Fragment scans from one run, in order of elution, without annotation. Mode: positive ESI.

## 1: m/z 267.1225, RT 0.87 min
```text
(95.050,3);
(105.069,3);
(110.071,3);
(111.045,5);
(120.082,4);
(122.074,3);
(123.081,11);
(129.102,4);
(135.053,3);
(146.067,4);
(148.064,3);
(150.078,100);
(151.081,11);
(152.032,4);
(152.063,3);
(201.127,3);
(209.078,3)
```

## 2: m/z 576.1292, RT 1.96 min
```text
(105.035,19);
(174.024,35);
(192.034,50);
(210.045,38);
(218.013,67);
(219.016,12);
(228.057,14);
(236.024,90);
(237.030,11);
(254.035,100);
(255.036,8);
(272.043,17);
(309.090,14);
(327.101,41);
(328.104,10);
(345.110,18);
(353.082,14);
(371.092,15);
(397.071,99);
(398.073,26);
(415.081,88);
(416.085,18)
```

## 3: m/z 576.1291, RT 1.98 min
```text
(105.034,20);
(174.023,43);
(192.035,55);
(210.045,39);
(218.013,94);
(219.016,9);
(228.055,14);
(236.024,93);
(237.025,13);
(254.035,85);
(255.038,7);
(272.044,17);
(309.096,12);
(327.104,34);
(328.104,8);
(345.113,18);
(353.083,14);
(371.095,9);
(397.071,100);
(398.074,24);
(415.082,87);
(416.083,23)
```

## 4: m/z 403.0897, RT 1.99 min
```text
(105.034,32);
(106.039,5);
(134.062,6);
(162.056,5);
(173.127,5);
(174.020,7);
(178.015,5);
(180.035,4);
(180.067,5);
(202.047,7);
(223.095,13);
(223.148,5);
(224.030,100);
(224.090,14);
(225.036,8);
(225.070,4);
(225.113,5);
(282.073,5);
(295.101,12);
(296.109,5);
(300.085,9);
(344.075,4)
```

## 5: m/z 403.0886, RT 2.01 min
```text
(105.034,32);
(105.064,5);
(110.072,7);
(134.059,5);
(140.069,3);
(180.042,4);
(180.064,4);
(196.024,5);
(198.053,5);
(223.094,7);
(224.030,100);
(224.093,13);
(225.036,6);
(225.078,4);
(225.111,5);
(240.016,6);
(282.069,4);
(295.104,8);
(296.103,7);
(300.084,4);
(339.093,9);
(344.073,5)
```

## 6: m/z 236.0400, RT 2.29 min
```text
(116.051,9);
(134.060,12);
(144.045,18);
(146.061,9);
(148.039,8);
(162.055,100);
(163.060,9);
(164.071,9);
(172.007,5);
(174.027,10);
(188.068,7);
(190.052,5);
(200.005,5);
(202.018,9);
(205.007,4);
(206.006,4);
(208.065,5);
(210.044,4);
(216.069,4);
(217.989,6);
(220.029,9);
(228.058,5)
```

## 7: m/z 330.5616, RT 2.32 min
```text
(84.081,4);
(130.086,6);
(144.045,9);
(162.056,100);
(163.059,8);
(174.024,7);
(184.008,8);
(190.052,4);
(200.002,5);
(202.019,19);
(206.013,4);
(208.061,7);
(220.028,13);
(224.024,4);
(236.023,5);
(238.040,9);
(246.008,29);
(254.035,4);
(256.051,8);
(264.018,23);
(268.190,6);
(282.030,19)
```

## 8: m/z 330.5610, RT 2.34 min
```text
(84.082,4);
(130.087,5);
(144.045,7);
(162.055,100);
(163.060,10);
(174.023,4);
(184.008,3);
(190.052,6);
(200.003,6);
(202.017,16);
(206.012,6);
(208.060,4);
(210.044,3);
(220.030,15);
(238.038,9);
(246.008,26);
(254.035,5);
(256.050,5);
(264.019,24);
(268.192,4);
(282.029,24);
(283.032,3)
```

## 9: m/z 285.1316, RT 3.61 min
```text
(93.071,7);
(95.087,8);
(105.070,9);
(119.083,11);
(120.083,9);
(123.081,9);
(125.059,10);
(129.107,7);
(130.068,9);
(131.087,9);
(145.103,10);
(147.116,11);
(155.087,7);
(159.117,6);
(167.080,6);
(169.102,7);
(171.115,7);
(187.111,7);
(220.092,6);
(231.137,7);
(237.090,9);
(285.132,100)
```

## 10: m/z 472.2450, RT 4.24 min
```text
(124.077,5);
(168.066,7);
(180.102,100);
(181.106,13);
(211.064,2);
(229.075,3);
(303.170,12);
(304.175,3);
(333.174,6);
(347.161,22);
(348.164,5);
(351.187,9);
(369.192,4);
(433.156,3);
(451.167,3)
```

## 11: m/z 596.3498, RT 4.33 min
```text
(126.093,5);
(166.086,8);
(180.103,5);
(263.139,4);
(301.154,4);
(303.167,4);
(325.160,4);
(327.171,6);
(343.166,46);
(344.172,97);
(345.180,100);
(346.183,20);
(406.297,7);
(468.252,14);
(469.257,17);
(470.266,100);
(471.267,33);
(472.274,6);
(507.260,5);
(593.330,34);
(594.334,18);
(596.352,29)
```

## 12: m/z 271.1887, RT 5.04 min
```text
(95.088,6);
(101.060,5);
(105.069,5);
(107.085,8);
(111.043,5);
(119.086,5);
(121.029,6);
(121.103,7);
(135.081,14);
(135.120,9);
(137.096,6);
(159.116,7);
(165.128,7);
(175.111,11);
(181.085,10);
(211.092,5);
(254.250,5);
(271.188,100)
```

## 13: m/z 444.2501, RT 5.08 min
```text
(120.081,3);
(122.061,21);
(124.077,3);
(138.092,100);
(139.095,10);
(140.108,16);
(159.118,3);
(161.131,3);
(207.150,20);
(208.153,3);
(233.165,5);
(235.145,8);
(251.176,55);
(252.179,10);
(253.191,3);
(279.171,12);
(355.264,4);
(400.223,3);
(411.223,3);
(429.233,9);
(442.331,7);
(444.250,16)
```

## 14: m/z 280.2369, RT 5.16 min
```text
(81.071,4);
(95.087,3);
(173.053,10);
(201.047,100);
(202.050,13);
(219.058,34);
(220.062,4)
```

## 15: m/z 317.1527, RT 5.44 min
```text
(120.082,4);
(121.093,5);
(123.116,5);
(124.077,11);
(134.096,3);
(137.095,3);
(138.092,8);
(147.117,4);
(159.118,4);
(160.045,4);
(162.093,6);
(180.103,100);
(181.106,7);
(182.108,5);
(204.033,25);
(206.051,18);
(222.045,21);
(223.051,4);
(224.059,4);
(240.055,22);
(242.070,8);
(258.063,4)
```

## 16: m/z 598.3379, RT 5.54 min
```text
(146.061,7);
(162.055,100);
(163.059,11);
(190.051,48);
(191.054,7);
(208.061,66);
(209.065,8);
(337.252,3);
(355.263,6);
(356.265,2);
(457.256,6)
```

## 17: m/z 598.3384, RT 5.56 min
```text
(146.061,5);
(162.056,100);
(163.059,11);
(190.051,41);
(191.054,4);
(208.061,49);
(209.065,6);
(355.263,6);
(356.269,2)
```

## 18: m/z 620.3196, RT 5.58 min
```text
(125.992,4);
(230.042,10);
(287.947,5);
(289.944,7);
(290.929,6);
(331.955,7);
(351.961,8);
(352.953,4);
(353.956,5);
(393.971,22);
(395.970,5);
(413.978,14);
(415.974,15);
(455.988,19);
(457.984,7);
(475.995,17);
(477.989,39);
(478.989,4);
(540.007,100);
(541.008,10);
(558.017,32);
(620.317,10)
```

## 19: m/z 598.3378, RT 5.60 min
```text
(146.059,2);
(147.117,2);
(159.118,3);
(162.056,100);
(163.060,10);
(180.105,2);
(188.071,10);
(190.050,41);
(191.054,7);
(205.094,5);
(208.061,62);
(209.064,5);
(209.133,2);
(319.241,3);
(335.226,2);
(337.253,12);
(338.260,3);
(355.263,11);
(356.269,5);
(373.273,2);
(541.343,4);
(542.340,3)
```

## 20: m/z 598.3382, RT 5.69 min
```text
(162.056,100);
(163.059,10);
(190.050,40);
(191.054,5);
(208.061,56);
(209.065,6);
(337.241,3);
(355.265,4)
```

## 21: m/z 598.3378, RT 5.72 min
```text
(123.041,9);
(123.081,5);
(137.059,3);
(147.116,3);
(162.056,100);
(163.060,13);
(181.086,3);
(190.051,40);
(191.054,5);
(193.085,4);
(195.102,3);
(197.080,4);
(208.061,61);
(209.071,11);
(221.114,4);
(237.115,4);
(285.245,3);
(295.119,4);
(295.153,4);
(353.247,3);
(355.264,8);
(595.344,4)
```

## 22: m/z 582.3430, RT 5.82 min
```text
(123.042,2);
(128.050,3);
(146.060,100);
(147.064,9);
(161.134,2);
(162.055,10);
(174.056,49);
(175.059,6);
(190.051,5);
(192.066,60);
(193.069,7);
(208.062,5);
(355.264,9);
(356.272,2);
(411.250,2)
```

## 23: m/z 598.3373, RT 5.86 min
```text
(162.056,100);
(163.059,10);
(190.051,48);
(191.054,5);
(208.061,71);
(209.064,8);
(245.155,3);
(337.253,2);
(355.264,45);
(356.267,13)
```

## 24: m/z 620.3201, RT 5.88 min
```text
(230.043,71);
(231.046,11);
(269.938,4);
(289.944,6);
(290.930,3);
(331.956,9);
(351.963,8);
(353.958,3);
(393.971,21);
(413.268,19);
(413.979,14);
(414.269,4);
(415.972,13);
(455.989,16);
(457.985,5);
(475.993,14);
(477.990,39);
(478.993,5);
(540.006,100);
(541.010,10);
(558.017,33);
(620.318,50)
```

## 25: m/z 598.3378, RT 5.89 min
```text
(146.061,18);
(147.064,2);
(147.118,2);
(162.056,100);
(163.059,11);
(190.051,53);
(191.054,7);
(208.061,77);
(209.064,9);
(213.165,2);
(227.179,2);
(245.153,4);
(247.172,2);
(273.187,2);
(337.255,3);
(355.264,56);
(356.267,17);
(357.268,2)
```

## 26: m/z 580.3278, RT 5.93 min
```text
(123.043,7);
(123.116,4);
(146.061,100);
(147.062,9);
(159.120,6);
(162.056,63);
(163.058,6);
(174.056,44);
(181.082,4);
(190.050,30);
(192.067,57);
(193.073,4);
(193.122,4);
(195.138,4);
(208.062,42);
(209.065,5);
(255.212,4);
(267.119,5);
(335.222,8);
(337.253,6);
(355.263,59);
(356.268,19)
```

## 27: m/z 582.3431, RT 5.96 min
```text
(123.042,2);
(128.049,4);
(146.060,100);
(147.064,12);
(159.120,2);
(162.056,15);
(174.055,55);
(175.059,8);
(190.050,7);
(192.066,60);
(193.069,8);
(208.062,7);
(337.254,3);
(355.264,9);
(356.268,3)
```

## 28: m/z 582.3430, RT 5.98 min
```text
(121.102,3);
(123.044,5);
(128.050,3);
(135.119,3);
(145.101,4);
(146.061,100);
(147.065,11);
(162.056,32);
(163.060,3);
(174.056,56);
(175.059,9);
(190.051,11);
(191.053,3);
(192.066,62);
(193.070,10);
(208.061,21);
(209.079,4);
(329.158,3);
(355.262,5);
(356.268,3);
(357.280,5);
(558.019,3)
```

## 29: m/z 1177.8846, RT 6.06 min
```text
(339.269,8);
(357.280,100);
(358.283,33);
(359.286,4);
(375.290,22);
(376.293,6);
(393.300,2);
(767.582,3);
(785.592,18);
(786.595,10);
(787.599,2)
```

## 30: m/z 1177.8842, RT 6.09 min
```text
(339.269,7);
(357.280,100);
(358.283,26);
(359.286,3);
(373.274,2);
(375.290,16);
(376.293,4);
(785.592,9);
(786.594,5)
```

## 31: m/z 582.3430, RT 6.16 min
```text
(128.051,3);
(146.061,100);
(147.064,11);
(147.118,2);
(159.118,2);
(174.056,66);
(175.059,9);
(192.066,88);
(193.069,10);
(199.149,3);
(213.163,3);
(245.154,5);
(247.170,2);
(319.244,2);
(337.253,4);
(355.264,62);
(356.268,18)
```

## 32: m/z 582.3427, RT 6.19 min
```text
(128.051,4);
(146.061,100);
(147.064,11);
(159.119,2);
(174.056,63);
(175.059,8);
(192.066,76);
(193.070,9);
(199.150,2);
(213.165,2);
(227.144,2);
(227.180,2);
(245.155,5);
(247.170,3);
(337.253,3);
(355.264,67);
(356.267,16);
(357.271,3)
```

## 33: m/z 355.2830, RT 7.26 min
```text
(81.072,8);
(83.085,4);
(91.055,6);
(99.047,4);
(109.102,5);
(111.078,5);
(121.065,7);
(123.042,4);
(123.082,11);
(125.097,6);
(133.101,5);
(135.082,4);
(137.057,5);
(139.077,4);
(155.069,5);
(163.112,6);
(173.131,5);
(181.081,5);
(197.082,5);
(209.080,9);
(223.095,10);
(355.282,100)
```

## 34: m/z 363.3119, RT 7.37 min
```text
(93.070,4);
(95.051,4);
(95.088,4);
(121.102,5);
(123.045,100);
(123.082,7);
(124.046,7);
(133.084,5);
(137.061,7);
(163.076,7);
(167.036,5);
(177.092,6);
(183.063,4);
(209.079,4);
(239.089,7);
(261.152,4);
(305.136,7);
(305.247,10);
(333.241,18);
(361.197,4);
(361.233,4);
(361.272,33)
```

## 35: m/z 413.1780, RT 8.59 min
```text
(109.101,10);
(111.045,8);
(123.044,19);
(123.082,11);
(135.081,6);
(137.057,6);
(151.076,100);
(152.080,8);
(161.138,6);
(163.111,7);
(177.093,9);
(181.086,6);
(191.107,31);
(193.085,7);
(195.099,9);
(197.082,5);
(209.079,19);
(223.097,8);
(237.108,6);
(255.120,6);
(267.123,10);
(325.155,5)
```

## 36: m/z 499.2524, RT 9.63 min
```text
(121.063,26);
(123.043,100);
(123.082,27);
(137.058,32);
(179.069,24);
(181.085,51);
(193.084,47);
(195.100,38);
(197.078,38);
(209.080,35);
(221.118,36);
(223.097,35);
(235.131,28);
(237.111,52);
(251.126,36);
(253.108,20);
(253.144,20);
(255.121,47);
(267.121,24);
(293.136,24);
(497.273,34);
(499.250,28)
```

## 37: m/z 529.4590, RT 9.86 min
```text
(123.042,11);
(137.057,6);
(177.089,3);
(179.068,3);
(179.105,3);
(181.085,6);
(183.065,2);
(193.083,2);
(195.099,4);
(197.078,5);
(209.078,5);
(211.094,3);
(221.114,2);
(223.095,4);
(237.111,4);
(251.126,3);
(255.121,4);
(267.121,2);
(527.245,4);
(527.397,5);
(527.444,17);
(529.459,100)
```

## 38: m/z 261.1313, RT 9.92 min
```text
(123.080,9);
(137.095,4);
(143.094,4);
(161.094,5);
(261.133,100)
```

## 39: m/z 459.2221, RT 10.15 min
```text
(121.063,33);
(123.042,100);
(123.083,17);
(137.059,32);
(165.053,16);
(181.086,38);
(183.065,40);
(193.084,32);
(195.100,22);
(197.079,51);
(209.078,20);
(221.114,13);
(223.093,16);
(237.111,21);
(251.126,17);
(253.109,13);
(255.122,74);
(256.123,13);
(269.135,32);
(329.154,15);
(457.240,14);
(457.346,31)
```

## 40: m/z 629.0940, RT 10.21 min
```text
(123.042,12);
(137.058,7);
(179.068,4);
(181.084,7);
(193.085,3);
(195.100,6);
(197.078,7);
(209.079,4);
(211.095,3);
(237.111,5);
(253.107,5);
(255.121,8);
(295.153,4);
(309.166,4);
(311.149,6);
(313.166,4);
(325.160,4);
(329.159,10);
(341.156,5);
(571.506,3);
(627.532,15);
(629.093,100)
```

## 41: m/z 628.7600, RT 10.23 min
```text
(123.042,18);
(137.058,13);
(181.084,16);
(183.063,7);
(193.084,7);
(195.100,8);
(197.078,8);
(209.079,8);
(211.094,6);
(221.117,5);
(237.112,6);
(251.126,5);
(253.108,5);
(255.121,8);
(267.120,4);
(295.155,5);
(309.169,5);
(313.163,4);
(325.163,5);
(329.157,17);
(341.157,8);
(628.759,100)
```

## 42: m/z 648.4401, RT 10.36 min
```text
(123.043,9);
(137.057,5);
(181.085,5);
(195.100,4);
(197.080,5);
(209.081,4);
(211.093,3);
(237.109,3);
(255.122,8);
(267.120,3);
(271.114,3);
(311.148,3);
(325.165,3);
(329.157,11);
(343.173,3);
(351.220,3);
(447.294,3);
(585.521,3);
(645.336,3);
(645.422,3);
(645.536,5);
(648.441,100)
```

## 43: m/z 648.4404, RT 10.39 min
```text
(123.042,6);
(137.058,4);
(181.085,4);
(183.064,3);
(193.084,2);
(195.099,4);
(197.079,7);
(209.080,2);
(223.096,3);
(251.125,2);
(253.141,2);
(255.121,5);
(267.124,2);
(329.158,8);
(341.158,3);
(345.153,2);
(438.284,2);
(447.296,3);
(645.437,2);
(645.537,4);
(646.546,3);
(648.440,100)
```

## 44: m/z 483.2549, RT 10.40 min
```text
(121.064,36);
(123.042,100);
(137.058,30);
(177.089,27);
(179.069,26);
(181.084,51);
(193.083,35);
(195.098,39);
(197.079,22);
(209.079,49);
(221.117,38);
(223.095,38);
(235.131,33);
(237.110,41);
(251.126,24);
(277.142,22);
(293.140,23);
(295.153,38);
(351.178,25);
(481.256,21);
(481.270,24);
(483.255,30)
```

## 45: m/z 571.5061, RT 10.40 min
```text
(121.063,3);
(123.043,17);
(137.058,7);
(181.084,10);
(183.063,4);
(193.084,4);
(195.101,6);
(197.078,6);
(209.077,6);
(211.095,3);
(221.114,3);
(223.095,4);
(237.110,6);
(253.102,3);
(255.121,7);
(267.118,4);
(295.152,5);
(323.147,3);
(325.163,4);
(329.160,6);
(569.491,11);
(571.505,100)
```

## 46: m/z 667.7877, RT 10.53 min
```text
(123.042,7);
(137.058,5);
(163.073,2);
(179.070,3);
(181.084,4);
(183.064,2);
(193.083,2);
(195.101,3);
(197.079,3);
(209.078,5);
(211.095,2);
(223.094,3);
(237.112,4);
(253.103,2);
(255.121,3);
(293.138,3);
(325.160,2);
(329.157,6);
(447.295,3);
(665.294,2);
(665.340,3);
(667.787,100)
```

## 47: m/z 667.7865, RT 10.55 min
```text
(123.041,8);
(137.058,3);
(179.070,2);
(181.085,3);
(193.084,2);
(195.097,2);
(197.080,4);
(209.081,4);
(223.096,2);
(237.108,3);
(253.104,2);
(255.123,2);
(295.150,2);
(309.165,2);
(311.150,2);
(329.158,3);
(381.189,2);
(438.287,2);
(447.296,2);
(496.329,2);
(665.344,2);
(667.787,100)
```

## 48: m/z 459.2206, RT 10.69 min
```text
(123.043,100);
(137.059,53);
(138.063,20);
(165.055,23);
(179.069,26);
(179.106,29);
(181.085,56);
(183.063,47);
(193.083,27);
(195.100,37);
(197.080,52);
(209.079,31);
(237.108,34);
(239.090,20);
(251.127,19);
(253.105,27);
(255.119,70);
(269.138,40);
(311.146,20);
(329.158,27);
(457.344,42);
(459.217,22)
```

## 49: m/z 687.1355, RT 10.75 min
```text
(123.043,3);
(137.058,3);
(181.083,3);
(183.064,1);
(195.100,2);
(197.080,2);
(209.079,2);
(211.095,1);
(237.110,2);
(253.105,2);
(255.122,2);
(311.146,2);
(329.158,5);
(369.191,2);
(409.267,2);
(467.310,2);
(627.559,2);
(679.464,2);
(685.331,1);
(685.440,4);
(685.574,4);
(687.135,100)
```

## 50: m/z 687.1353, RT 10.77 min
```text
(123.042,3);
(137.058,3);
(181.083,2);
(195.099,2);
(197.079,3);
(209.079,2);
(211.094,1);
(255.122,2);
(329.161,3);
(341.156,1);
(385.181,1);
(389.250,1);
(409.269,1);
(438.292,2);
(447.292,1);
(467.306,2);
(505.336,1);
(525.349,1);
(627.569,1);
(685.437,3);
(685.576,2);
(687.135,100)
```

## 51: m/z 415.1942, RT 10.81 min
```text
(119.085,10);
(121.062,9);
(123.042,92);
(155.069,12);
(165.091,12);
(179.067,14);
(181.084,30);
(183.064,19);
(193.083,15);
(197.079,43);
(207.100,15);
(209.079,100);
(211.092,18);
(223.093,23);
(225.077,9);
(253.109,11);
(255.121,55);
(281.131,11);
(283.114,16);
(413.215,12);
(413.260,9);
(413.331,12)
```

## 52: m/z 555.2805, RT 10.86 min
```text
(123.042,100);
(137.058,37);
(179.069,22);
(181.084,56);
(183.064,21);
(193.084,27);
(195.102,34);
(197.080,34);
(209.080,31);
(223.094,19);
(235.130,29);
(237.110,59);
(251.127,28);
(253.105,26);
(255.121,40);
(267.119,23);
(295.152,27);
(311.149,25);
(351.178,23);
(552.636,28);
(553.300,20);
(555.276,19)
```

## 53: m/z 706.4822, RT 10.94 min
```text
(123.042,6);
(137.058,5);
(181.082,4);
(195.099,4);
(197.078,4);
(209.079,3);
(211.095,2);
(237.111,3);
(255.123,5);
(267.122,2);
(325.164,2);
(329.158,6);
(345.155,2);
(369.188,2);
(385.186,2);
(387.199,3);
(389.251,2);
(401.178,3);
(403.197,3);
(409.267,2);
(438.288,3);
(706.482,100)
```

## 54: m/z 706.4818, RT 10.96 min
```text
(117.092,2);
(123.043,3);
(137.058,2);
(181.084,2);
(183.064,1);
(197.078,3);
(209.077,2);
(211.095,1);
(237.109,1);
(255.121,2);
(329.157,3);
(369.191,1);
(380.244,1);
(387.203,1);
(403.200,2);
(409.266,1);
(438.291,2);
(438.791,1);
(467.308,2);
(496.327,1);
(563.379,1);
(706.482,100)
```

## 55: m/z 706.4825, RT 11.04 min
```text
(117.092,1);
(123.042,2);
(137.058,1);
(181.084,2);
(195.100,1);
(197.077,1);
(209.079,1);
(255.122,2);
(329.158,2);
(351.224,1);
(385.185,1);
(389.250,1);
(403.195,1);
(409.266,1);
(438.283,1);
(447.292,1);
(467.308,1);
(496.329,1);
(525.352,1);
(621.419,1);
(679.454,1);
(706.482,100)
```

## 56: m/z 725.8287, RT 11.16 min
```text
(123.042,8);
(137.058,3);
(181.084,4);
(183.063,2);
(197.077,4);
(209.081,5);
(223.097,3);
(237.111,4);
(283.113,2);
(295.153,3);
(311.148,2);
(325.163,2);
(329.158,5);
(367.172,2);
(369.192,2);
(381.189,3);
(409.268,3);
(685.436,17);
(686.441,9);
(687.447,3);
(723.387,2);
(725.829,100)
```

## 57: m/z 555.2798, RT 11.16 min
```text
(121.063,24);
(123.042,100);
(137.057,48);
(163.074,23);
(177.088,26);
(179.069,26);
(181.084,49);
(183.064,28);
(193.084,25);
(195.099,39);
(197.080,23);
(209.079,47);
(221.114,22);
(223.098,23);
(235.131,21);
(237.109,53);
(239.127,20);
(251.127,30);
(255.120,36);
(295.152,27);
(552.634,23);
(553.296,23)
```

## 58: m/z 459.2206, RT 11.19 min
```text
(121.062,21);
(123.042,100);
(137.057,67);
(165.053,23);
(179.070,18);
(181.084,25);
(183.064,36);
(193.085,34);
(195.098,27);
(197.078,63);
(209.079,26);
(211.093,18);
(221.117,24);
(237.110,39);
(251.124,16);
(253.141,19);
(255.121,80);
(267.121,30);
(269.138,17);
(329.157,23);
(457.239,17);
(457.343,29)
```

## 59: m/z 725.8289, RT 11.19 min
```text
(123.043,4);
(137.058,2);
(181.082,2);
(183.065,1);
(195.099,1);
(197.078,2);
(209.081,2);
(237.114,2);
(255.121,2);
(271.112,2);
(295.154,2);
(311.146,1);
(329.161,1);
(385.184,2);
(409.267,1);
(438.287,2);
(447.297,1);
(467.307,1);
(496.329,1);
(685.436,10);
(686.437,4);
(725.830,100)
```

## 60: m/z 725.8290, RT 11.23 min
```text
(123.042,2);
(181.084,2);
(193.086,1);
(197.079,1);
(223.094,1);
(255.122,1);
(313.196,1);
(329.158,1);
(369.186,1);
(371.238,1);
(389.250,1);
(409.264,1);
(409.769,1);
(438.289,1);
(467.306,2);
(496.333,1);
(505.338,1);
(525.350,2);
(679.464,1);
(685.436,5);
(686.442,2);
(725.829,100)
```

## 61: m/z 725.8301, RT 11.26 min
```text
(123.043,2);
(181.084,1);
(195.101,1);
(197.078,1);
(237.112,1);
(251.126,1);
(255.120,2);
(329.159,1);
(380.243,1);
(389.251,1);
(409.270,2);
(438.285,1);
(447.292,1);
(467.310,1);
(496.331,1);
(496.830,1);
(554.372,1);
(563.375,1);
(621.416,1);
(685.437,4);
(686.437,1);
(725.829,100)
```

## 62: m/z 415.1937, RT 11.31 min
```text
(121.063,14);
(123.042,100);
(125.022,15);
(137.059,17);
(165.055,21);
(179.071,23);
(179.103,13);
(181.083,36);
(183.064,21);
(193.084,24);
(197.079,40);
(207.097,14);
(209.079,73);
(211.095,17);
(223.095,47);
(255.121,46);
(267.122,18);
(283.112,14);
(329.160,16);
(413.213,23);
(413.322,18);
(415.198,16)
```

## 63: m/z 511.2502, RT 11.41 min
```text
(123.042,100);
(137.059,47);
(177.090,21);
(181.085,34);
(193.084,52);
(195.100,38);
(197.079,36);
(207.096,19);
(209.079,56);
(221.116,24);
(223.094,37);
(235.129,21);
(237.111,33);
(251.091,25);
(251.127,25);
(255.121,23);
(267.121,38);
(283.266,20);
(295.154,22);
(323.148,19);
(509.256,35);
(511.253,27)
```

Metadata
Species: Mus musculus
MS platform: maXis
Preparation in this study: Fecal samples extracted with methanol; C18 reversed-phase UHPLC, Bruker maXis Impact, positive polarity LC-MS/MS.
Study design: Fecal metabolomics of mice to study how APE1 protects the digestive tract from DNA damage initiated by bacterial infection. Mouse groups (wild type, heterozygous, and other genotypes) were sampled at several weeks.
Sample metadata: extract: methanol; method: C18 RP-UHPLC, positive mode, maXis Impact; material: feces
Title: SEED Mouse Fecal
